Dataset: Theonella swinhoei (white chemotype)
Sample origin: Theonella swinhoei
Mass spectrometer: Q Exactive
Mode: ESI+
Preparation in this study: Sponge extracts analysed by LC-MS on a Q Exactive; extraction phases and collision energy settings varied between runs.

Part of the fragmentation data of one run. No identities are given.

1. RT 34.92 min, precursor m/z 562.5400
282.2788 : 100%; 247.2419 : 59%; 265.2524 : 45%; 283.2823 : 16%; 163.1481 : 14%; 248.2446 : 10%;
191.1793 : 9%; 177.1637 : 8%; 266.2560 : 8%; 156.1385 : 5%; 165.1637 : 5%; 170.1535 : 4%;
184.1692 : 4%; 167.1432 : 4%; 181.1589 : 4%; 198.1845 : 4%; 212.2006 : 3%; 226.2159 : 3%;
205.1950 : 3%

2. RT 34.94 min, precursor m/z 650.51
309.2784 : 100%; 648.4153 : 64%; 313.2047 : 52%; 371.2171 : 41%; 282.2787 : 37%; 338.2364 : 37%;
320.2547 : 33%; 368.3883 : 28%; 331.2147 : 28%; 367.2341 : 27%; 313.2735 : 27%; 366.2303 : 25%;
239.1066 : 23%; 233.1742 : 23%; 321.2371 : 22%; 319.2230 : 19%; 621.4177 : 17%; 339.2121 : 16%;
354.2089 : 16%; 637.3938 : 16%; 367.2787 : 16%; 265.2514 : 15%; 247.2427 : 15%; 283.2586 : 15%;
256.2628 : 14%; 350.2564 : 14%; 353.2661 : 14%; 563.3755 : 13%; 505.3342 : 13%; 592.4387 : 12%;
369.2984 : 12%; 299.0612 : 12%; 371.2595 : 11%; 335.1888 : 11%; 311.1894 : 11%; 447.2930 : 10%

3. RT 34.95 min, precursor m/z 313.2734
57.0707 : 100%; 71.0863 : 86%; 85.1018 : 59%; 95.0861 : 55%; 69.0707 : 37%; 81.0705 : 33%;
83.0862 : 28%; 109.1015 : 27%; 135.0443 : 25%; 97.1016 : 24%; 57.0344 : 24%; 161.0962 : 22%;
67.0549 : 21%; 91.0549 : 17%; 313.2731 : 17%; 123.1170 : 12%; 149.0120 : 11%; 55.0551 : 10%;
116.0531 : 9%; 131.0016 : 8%; 89.0602 : 8%; 111.1171 : 7%; 203.0224 : 7%; 311.1885 : 7%;
121.1017 : 4%; 162.0994 : 4%; 149.0231 : 4%; 103.0758 : 4%; 58.0741 : 4%; 93.0703 : 4%;
56.9656 : 3%; 135.1172 : 3%; 137.1326 : 3%; 149.0595 : 3%

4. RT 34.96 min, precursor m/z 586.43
304.2606 : 100%; 305.2641 : 25%; 256.2631 : 21%; 257.2670 : 4%; 306.2653 : 3%

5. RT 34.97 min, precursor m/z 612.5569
97.1017 : 100%; 83.0862 : 97%; 59.0500 : 91%; 69.0706 : 86%; 95.0861 : 75%; 81.0705 : 59%;
57.0707 : 56%; 135.1169 : 50%; 71.0863 : 48%; 109.1015 : 48%; 111.1172 : 46%; 121.1015 : 44%;
114.0917 : 39%; 247.2420 : 37%; 149.1325 : 37%; 85.1018 : 32%; 100.0761 : 32%; 282.2791 : 27%;
97.0653 : 26%; 111.0807 : 26%; 107.0859 : 24%; 128.1072 : 24%; 125.0964 : 24%; 67.0550 : 23%;
55.0551 : 23%; 57.0343 : 23%; 163.1481 : 21%; 265.2524 : 21%; 93.0705 : 21%; 123.1172 : 19%;
86.0607 : 17%; 98.9847 : 16%; 139.1118 : 16%; 117.0914 : 14%; 87.0446 : 14%; 99.0810 : 13%

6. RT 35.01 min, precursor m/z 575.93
313.2043 : 100%; 175.1329 : 71%; 313.2357 : 61%; 311.1892 : 40%; 563.3765 : 39%; 331.2144 : 37%;
505.3341 : 36%; 233.1745 : 35%; 245.0784 : 34%; 447.2924 : 32%; 313.2740 : 30%; 369.2310 : 28%;
293.2089 : 27%; 350.2576 : 24%; 389.2500 : 23%; 295.1928 : 22%; 393.2016 : 21%; 357.2612 : 20%;
293.1775 : 19%; 252.1481 : 19%; 338.2366 : 17%; 231.1415 : 16%; 377.2374 : 16%; 223.1272 : 15%;
314.2074 : 15%; 282.2789 : 15%; 283.2610 : 14%; 406.2603 : 13%; 348.2168 : 13%; 339.2144 : 12%;
387.2437 : 12%; 564.3797 : 12%; 437.2287 : 11%

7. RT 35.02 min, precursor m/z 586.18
304.2607 : 100%; 256.2632 : 53%; 305.2639 : 23%; 257.2665 : 10%; 302.2452 : 6%; 253.1409 : 5%;
227.2004 : 4%; 175.1328 : 3%

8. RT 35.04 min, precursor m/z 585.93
304.2607 : 100%; 256.2632 : 64%; 305.2641 : 22%; 257.2667 : 11%; 253.1407 : 10%; 302.2450 : 9%;
227.2005 : 5%; 175.1327 : 4%; 313.2736 : 4%; 303.2493 : 3%; 254.1442 : 3%

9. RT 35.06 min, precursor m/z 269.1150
57.0707 : 100%; 71.0863 : 81%; 85.1018 : 49%; 95.0861 : 47%; 69.0706 : 46%; 81.0705 : 39%;
83.0861 : 37%; 149.0121 : 33%; 97.1017 : 28%; 131.0016 : 28%; 89.0602 : 26%; 165.0069 : 26%;
109.1015 : 24%; 55.0551 : 20%; 100.9914 : 19%; 98.9845 : 19%; 121.1014 : 18%; 67.0550 : 17%;
123.1170 : 16%; 146.9963 : 15%; 97.0653 : 15%; 93.0705 : 13%; 135.1169 : 13%; 107.0859 : 13%;
56.9655 : 13%; 103.0759 : 12%; 59.0500 : 11%; 113.0363 : 9%; 84.9602 : 9%; 111.1171 : 9%;
149.1322 : 9%; 96.0814 : 8%; 183.0183 : 8%; 102.0918 : 8%; 88.0763 : 7%; 133.1013 : 7%

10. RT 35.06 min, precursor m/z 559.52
282.2787 : 100%; 263.2368 : 96%; 304.2606 : 59%; 247.2419 : 58%; 245.2261 : 58%; 265.2525 : 53%;
163.1482 : 32%; 161.1325 : 23%; 280.2632 : 19%; 175.1482 : 19%; 165.1637 : 16%; 313.2042 : 14%;
177.1640 : 13%; 189.1640 : 13%; 170.1537 : 12%; 305.2628 : 12%; 313.2723 : 12%; 167.1433 : 11%;
198.1851 : 10%; 181.1584 : 10%; 191.1791 : 10%; 184.1696 : 9%; 179.1792 : 9%; 253.1415 : 8%;
278.2446 : 8%; 231.1429 : 8%; 175.1329 : 8%; 203.1799 : 7%; 205.1956 : 7%; 350.2563 : 6%;
156.1382 : 6%; 212.2004 : 4%; 302.2453 : 4%; 195.1749 : 4%; 157.1222 : 4%; 331.2132 : 4%

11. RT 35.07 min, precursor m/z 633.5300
353.2658 : 100%; 304.2607 : 30%; 354.2693 : 17%; 302.2452 : 7%; 350.2571 : 7%; 231.1426 : 5%;
305.2634 : 4%; 350.7599 : 3%

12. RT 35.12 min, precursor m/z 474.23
313.2047 : 100%; 331.2150 : 23%; 295.1943 : 21%; 207.1016 : 18%; 314.2079 : 16%; 313.2710 : 15%;
310.1592 : 14%; 329.1775 : 14%; 369.2309 : 13%; 133.0861 : 11%; 328.1804 : 11%; 411.1391 : 8%;
415.2366 : 7%; 367.1128 : 7%; 364.1904 : 7%; 165.0911 : 7%; 256.2634 : 6%; 240.0807 : 6%;
236.1490 : 6%; 323.0865 : 6%; 445.3134 : 6%; 311.1614 : 5%; 253.1407 : 5%; 254.0964 : 5%;
268.1120 : 4%; 401.2870 : 4%; 226.0649 : 4%; 296.1977 : 4%; 332.2181 : 4%; 308.1411 : 4%;
456.3683 : 3%; 189.9913 : 3%; 347.1864 : 3%; 349.1834 : 3%; 282.2790 : 3%; 194.9799 : 3%

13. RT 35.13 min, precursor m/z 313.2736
57.0707 : 100%; 71.0863 : 98%; 85.1018 : 53%; 95.0860 : 49%; 57.0344 : 39%; 81.0705 : 33%;
83.0862 : 30%; 69.0706 : 26%; 109.1013 : 25%; 313.2719 : 16%; 67.0551 : 15%; 123.1169 : 14%;
97.1017 : 13%; 161.0958 : 12%; 135.0440 : 11%; 55.0551 : 9%; 89.0603 : 8%; 257.2479 : 5%;
58.0740 : 4%; 103.0756 : 4%

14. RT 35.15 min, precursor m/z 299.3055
83.0861 : 100%; 97.1016 : 94%; 69.0706 : 87%; 95.0860 : 68%; 81.0704 : 59%; 57.0707 : 51%;
135.1168 : 46%; 109.1015 : 44%; 71.0863 : 44%; 111.1171 : 42%; 121.1014 : 40%; 149.1324 : 32%;
100.0761 : 31%; 114.0916 : 30%; 111.0807 : 27%; 107.0858 : 26%; 85.1017 : 25%; 97.0653 : 25%;
67.0549 : 25%; 93.0704 : 20%; 55.0551 : 20%; 123.1170 : 20%; 247.2417 : 19%; 125.0963 : 19%;
163.1480 : 18%; 128.1071 : 17%; 86.0606 : 16%; 282.2787 : 15%; 139.1117 : 14%; 89.0602 : 12%;
125.1325 : 12%; 265.2517 : 11%; 177.1639 : 11%; 137.1324 : 9%; 142.1226 : 9%; 191.1791 : 8%

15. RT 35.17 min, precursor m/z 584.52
304.2606 : 100%; 256.2631 : 74%; 253.1408 : 26%; 302.2450 : 21%; 305.2642 : 16%; 283.2624 : 14%;
227.2003 : 10%; 175.1330 : 6%; 303.2484 : 6%; 254.1441 : 5%; 284.2652 : 4%; 233.1745 : 4%;
313.2738 : 3%

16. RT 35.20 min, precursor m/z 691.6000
353.2658 : 100%; 360.3232 : 45%; 313.2731 : 27%; 354.2691 : 23%; 405.2141 : 16%; 361.3262 : 14%;
413.2657 : 13%; 407.2105 : 8%; 313.2044 : 7%; 338.2358 : 7%; 314.2771 : 6%; 461.2404 : 6%;
239.2365 : 6%; 350.2560 : 6%; 387.2006 : 5%; 309.2793 : 4%; 406.2159 : 4%; 411.2559 : 4%;
355.2714 : 4%; 369.2299 : 4%; 414.2671 : 4%; 301.1425 : 3%; 389.1986 : 3%; 241.0212 : 3%;
250.1775 : 3%

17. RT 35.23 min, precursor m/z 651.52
309.2783 : 100%; 313.2043 : 44%; 353.2658 : 31%; 371.2184 : 24%; 320.2571 : 24%; 321.2374 : 22%;
649.3857 : 21%; 323.2553 : 21%; 313.2731 : 20%; 319.2239 : 19%; 310.2817 : 18%; 331.2148 : 18%;
350.2573 : 16%; 339.2180 : 13%; 374.3036 : 13%; 256.2633 : 13%; 368.3874 : 9%; 282.2788 : 9%;
283.2597 : 9%; 231.1424 : 9%; 621.4221 : 8%; 295.1936 : 7%; 369.2970 : 7%; 505.3331 : 7%;
233.1741 : 7%; 447.2950 : 7%; 369.2273 : 7%; 314.2072 : 6%; 563.3752 : 6%; 371.2610 : 6%;
320.2252 : 6%; 321.2062 : 6%; 314.2754 : 5%; 247.2415 : 5%; 322.2419 : 5%; 405.2151 : 5%

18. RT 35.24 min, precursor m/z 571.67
175.1330 : 100%; 313.2045 : 97%; 291.1919 : 80%; 369.3555 : 77%; 313.2728 : 76%; 161.0598 : 70%;
227.2005 : 68%; 353.2659 : 65%; 489.3185 : 55%; 233.1744 : 46%; 563.3760 : 44%; 569.3993 : 43%;
283.2618 : 42%; 331.2142 : 40%; 569.3100 : 39%; 447.2933 : 38%; 311.2932 : 37%; 505.3344 : 36%;
241.1765 : 34%; 368.3518 : 34%; 256.2630 : 33%; 179.0703 : 33%; 369.2314 : 31%; 350.2576 : 29%;
231.1423 : 28%; 389.2484 : 28%; 242.2840 : 28%; 490.3222 : 26%; 304.2607 : 25%; 312.2972 : 24%;
299.2581 : 21%; 301.2522 : 21%; 282.2789 : 21%; 223.1275 : 20%; 169.0262 : 20%; 215.1269 : 19%

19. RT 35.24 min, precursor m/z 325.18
98.9846 : 100%; 131.0016 : 17%; 174.9921 : 16%; 149.0122 : 15%; 313.2045 : 15%; 95.0861 : 7%;
109.1016 : 5%; 97.1017 : 4%

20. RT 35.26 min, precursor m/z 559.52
263.2366 : 100%; 282.2787 : 96%; 245.2260 : 65%; 247.2418 : 56%; 265.2522 : 45%; 304.2607 : 42%;
163.1479 : 31%; 175.1482 : 20%; 161.1323 : 20%; 280.2630 : 19%; 165.1634 : 14%; 189.1633 : 13%;
177.1636 : 13%; 191.1791 : 11%; 179.1791 : 10%; 167.1429 : 9%; 305.2629 : 9%; 156.1383 : 9%;
184.1693 : 9%; 170.1538 : 9%; 175.1327 : 8%; 313.2037 : 8%; 278.2444 : 7%; 212.2006 : 7%;
302.2453 : 6%; 226.2160 : 6%; 198.1853 : 6%; 203.1789 : 6%; 181.1581 : 6%; 205.1948 : 6%;
207.1745 : 6%; 331.2142 : 5%; 313.2732 : 5%; 406.2601 : 4%; 179.1430 : 3%; 195.1739 : 3%

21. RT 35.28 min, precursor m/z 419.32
149.0233 : 100%; 139.0502 : 19%; 313.2045 : 12%; 317.1973 : 11%; 341.2663 : 9%; 150.0266 : 8%;
304.2611 : 7%; 331.2170 : 7%; 121.0399 : 7%; 303.1842 : 6%; 133.0860 : 5%; 136.0735 : 5%;
335.2086 : 4%; 313.2735 : 4%; 338.2355 : 4%; 314.2076 : 4%; 285.1732 : 4%; 181.9536 : 3%;
417.2530 : 3%; 253.1408 : 3%; 167.0337 : 3%

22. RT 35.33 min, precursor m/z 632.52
353.2656 : 100%; 304.2605 : 32%; 302.2447 : 14%; 350.2571 : 13%; 231.1427 : 10%; 350.7591 : 6%;
387.2419 : 4%; 313.2049 : 4%; 303.2486 : 3%

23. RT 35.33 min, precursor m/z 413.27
313.2046 : 100%; 331.2151 : 55%; 295.1935 : 18%; 396.4197 : 10%; 413.2684 : 7%; 369.2306 : 6%;
132.1021 : 5%; 301.1406 : 5%; 339.2211 : 3%

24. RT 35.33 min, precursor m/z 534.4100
253.1409 : 100%; 256.2632 : 56%; 254.1443 : 15%; 313.2045 : 13%; 299.0612 : 8%; 257.2666 : 7%;
331.2151 : 6%; 211.0942 : 6%; 263.2369 : 6%; 245.2264 : 4%; 369.2319 : 3%; 282.2790 : 3%

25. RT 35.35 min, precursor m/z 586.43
304.2608 : 100%; 256.2635 : 43%; 305.2643 : 24%; 257.2667 : 8%; 227.2005 : 6%; 302.2449 : 5%;
175.1327 : 4%; 303.2490 : 3%; 309.2016 : 3%; 313.2728 : 3%

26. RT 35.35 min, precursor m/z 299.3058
83.0861 : 100%; 97.1017 : 93%; 69.0706 : 89%; 95.0860 : 70%; 81.0705 : 60%; 57.0707 : 52%;
135.1169 : 45%; 111.1171 : 43%; 71.0863 : 43%; 109.1015 : 42%; 121.1014 : 41%; 114.0917 : 34%;
100.0761 : 34%; 149.1325 : 32%; 111.0808 : 27%; 107.0859 : 25%; 85.1018 : 25%; 97.0653 : 25%;
67.0550 : 23%; 247.2418 : 21%; 93.0705 : 21%; 123.1171 : 20%; 55.0551 : 19%; 125.0963 : 18%;
128.1072 : 17%; 163.1481 : 16%; 86.0607 : 16%; 282.2787 : 16%; 139.1118 : 14%; 89.0603 : 12%;
265.2520 : 11%; 125.1327 : 10%; 177.1638 : 10%; 142.1226 : 8%; 137.1326 : 8%; 153.1273 : 8%

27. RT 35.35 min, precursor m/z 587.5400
304.2607 : 100%; 256.2632 : 55%; 305.2641 : 29%; 257.2664 : 9%; 309.2030 : 7%; 175.1328 : 5%;
313.2732 : 4%; 306.2688 : 4%

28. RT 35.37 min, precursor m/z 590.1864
309.2033 : 100%; 253.1408 : 29%; 588.4124 : 20%; 310.2067 : 19%; 175.1330 : 18%; 309.2761 : 12%;
233.1747 : 9%; 563.3762 : 9%; 256.2633 : 9%; 447.2923 : 9%; 313.2039 : 8%; 505.3346 : 8%;
257.2669 : 7%; 282.2789 : 6%; 389.2513 : 6%; 354.2087 : 5%; 311.1631 : 5%; 313.2728 : 4%;
308.2947 : 4%; 350.2567 : 4%; 331.2137 : 4%; 353.2098 : 4%; 304.2618 : 4%; 441.2967 : 4%;
254.1443 : 4%; 250.1776 : 4%; 247.2419 : 4%; 283.2607 : 3%; 348.2182 : 3%; 310.3101 : 3%;
377.2387 : 3%

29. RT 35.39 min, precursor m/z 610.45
282.2787 : 100%; 247.2419 : 50%; 265.2523 : 46%; 353.2657 : 33%; 313.2046 : 27%; 329.1714 : 23%;
313.2733 : 23%; 175.1331 : 18%; 331.2155 : 15%; 309.2781 : 13%; 233.1743 : 11%; 563.3749 : 10%;
354.2694 : 8%; 263.2368 : 8%; 283.2609 : 8%; 174.9925 : 8%; 505.3314 : 8%; 177.1635 : 7%;
447.2930 : 7%; 355.0710 : 7%; 227.2007 : 7%; 191.1792 : 6%; 389.2484 : 5%; 311.1887 : 5%;
579.3476 : 5%; 226.2161 : 5%; 329.2833 : 4%; 184.1691 : 4%; 256.2636 : 4%; 281.1705 : 4%;
314.2068 : 4%; 295.1943 : 4%

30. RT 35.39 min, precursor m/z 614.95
282.2787 : 100%; 247.2418 : 62%; 265.2523 : 51%; 313.2728 : 31%; 175.1330 : 27%; 283.2847 : 26%;
360.3236 : 24%; 613.4244 : 23%; 447.2919 : 23%; 612.4135 : 20%; 563.3769 : 20%; 505.3331 : 18%;
248.2449 : 16%; 313.2038 : 16%; 233.1747 : 15%; 266.2552 : 14%; 389.2484 : 13%; 612.9141 : 12%;
331.2125 : 11%; 223.1270 : 10%; 525.3483 : 10%; 177.1638 : 10%; 191.1793 : 9%; 227.2000 : 9%;
329.1727 : 9%; 252.1479 : 9%; 314.2764 : 9%; 377.1822 : 9%; 533.3459 : 9%; 333.1457 : 8%;
522.3380 : 8%; 438.2865 : 8%; 545.3637 : 8%

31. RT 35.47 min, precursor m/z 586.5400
304.2606 : 100%; 256.2631 : 49%; 305.2640 : 23%; 257.2665 : 9%; 227.2003 : 8%; 175.1325 : 4%;
303.2475 : 4%; 306.2677 : 3%

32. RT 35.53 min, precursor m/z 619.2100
282.2788 : 100%; 338.3412 : 79%; 247.2417 : 57%; 321.3147 : 52%; 303.3041 : 48%; 265.2523 : 46%;
175.1329 : 25%; 283.2825 : 22%; 339.3449 : 21%; 177.1640 : 19%; 563.3756 : 16%; 191.1794 : 16%;
447.2923 : 15%; 505.3325 : 14%; 322.3183 : 14%; 350.2564 : 13%; 233.1747 : 13%; 340.3566 : 12%;
248.2453 : 11%; 184.1698 : 11%; 212.2006 : 10%; 304.3094 : 10%; 231.1417 : 9%; 266.2554 : 9%;
313.2358 : 9%; 226.2162 : 9%; 389.2498 : 9%; 357.2609 : 9%; 205.1949 : 8%; 198.1850 : 8%;
313.2015 : 8%; 331.2121 : 7%; 348.2162 : 6%; 467.3082 : 6%; 525.3486 : 6%; 181.1583 : 6%

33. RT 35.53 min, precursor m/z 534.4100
253.1408 : 100%; 256.2631 : 25%; 254.1441 : 13%; 313.2044 : 10%; 299.0614 : 9%; 211.0941 : 5%;
331.2147 : 5%; 282.2790 : 4%; 257.2666 : 3%

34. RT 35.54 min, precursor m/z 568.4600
368.3517 : 100%; 369.3549 : 27%; 311.2936 : 22%; 568.4570 : 10%; 227.2001 : 6%; 312.2970 : 5%;
394.3678 : 5%; 284.2946 : 5%; 301.2522 : 5%; 489.3161 : 4%; 157.0858 : 4%; 285.2978 : 3%;
370.3584 : 3%; 313.2042 : 3%

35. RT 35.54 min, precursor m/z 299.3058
83.0861 : 100%; 97.1016 : 94%; 69.0706 : 87%; 95.0860 : 59%; 81.0704 : 52%; 57.0707 : 49%;
135.1168 : 47%; 111.1171 : 44%; 71.0863 : 40%; 121.1014 : 40%; 109.1015 : 39%; 114.0916 : 32%;
100.0761 : 32%; 149.1324 : 30%; 111.0807 : 26%; 97.0653 : 25%; 85.1017 : 25%; 107.0858 : 25%;
247.2417 : 23%; 67.0550 : 22%; 125.0962 : 21%; 55.0550 : 20%; 128.1071 : 20%; 93.0704 : 19%;
123.1170 : 19%; 163.1480 : 17%; 86.0606 : 16%; 282.2787 : 15%; 139.1116 : 14%; 265.2519 : 12%;
89.0602 : 10%; 125.1326 : 10%; 177.1637 : 10%; 142.1225 : 8%; 153.1273 : 8%; 191.1794 : 8%

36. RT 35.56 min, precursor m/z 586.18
304.2606 : 100%; 256.2631 : 29%; 305.2641 : 24%; 257.2666 : 6%; 302.2452 : 3%; 227.2004 : 3%

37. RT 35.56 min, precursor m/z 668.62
283.2625 : 100%; 311.2940 : 99%; 338.3414 : 61%; 313.2042 : 45%; 321.3148 : 34%; 303.3043 : 33%;
313.2723 : 32%; 413.2652 : 28%; 368.3885 : 24%; 312.2974 : 23%; 309.2787 : 21%; 284.2664 : 20%;
666.4378 : 19%; 339.3447 : 17%; 282.2789 : 17%; 359.0282 : 16%; 354.2076 : 15%; 233.1744 : 14%;
331.2145 : 14%; 329.1736 : 12%; 621.4186 : 12%; 447.2928 : 12%; 353.2651 : 12%; 563.3766 : 11%;
505.3350 : 11%; 369.2314 : 11%; 340.3564 : 11%; 338.2361 : 11%; 295.1929 : 10%; 389.2495 : 10%;
576.4664 : 10%; 256.2628 : 10%; 414.2678 : 9%; 350.2577 : 9%; 637.3919 : 9%; 355.2161 : 9%

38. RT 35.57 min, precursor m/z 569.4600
368.3518 : 100%; 369.3550 : 29%; 311.2938 : 23%; 227.2004 : 7%; 312.2970 : 6%; 301.2522 : 5%;
394.3674 : 5%; 489.3165 : 4%; 370.3583 : 4%; 313.2039 : 4%; 157.0859 : 4%; 175.1329 : 3%

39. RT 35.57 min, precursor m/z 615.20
282.2788 : 100%; 175.1328 : 64%; 613.4266 : 54%; 247.2417 : 54%; 265.2522 : 41%; 283.2845 : 35%;
233.1745 : 34%; 563.3760 : 32%; 447.2921 : 27%; 313.2729 : 27%; 360.3236 : 25%; 505.3351 : 24%;
248.2454 : 22%; 389.2500 : 20%; 266.2558 : 18%; 612.9147 : 18%; 313.2036 : 15%; 227.2000 : 13%;
377.2364 : 12%; 252.1482 : 11%; 256.2632 : 11%; 177.1637 : 11%; 406.2584 : 10%; 496.3282 : 10%;
331.2136 : 10%; 533.3421 : 10%; 191.1790 : 9%; 438.2874 : 9%; 348.2166 : 9%; 564.3786 : 9%;
579.3507 : 9%; 506.3353 : 9%; 435.2777 : 9%; 304.2602 : 9%; 314.2766 : 9%

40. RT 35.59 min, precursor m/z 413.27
313.2044 : 100%; 331.2150 : 51%; 295.1932 : 18%; 396.4198 : 9%; 130.1591 : 8%; 132.1020 : 7%;
413.2687 : 7%; 369.2310 : 5%; 339.2378 : 5%; 301.1409 : 4%; 338.2359 : 4%; 311.1892 : 3%;
354.2077 : 3%
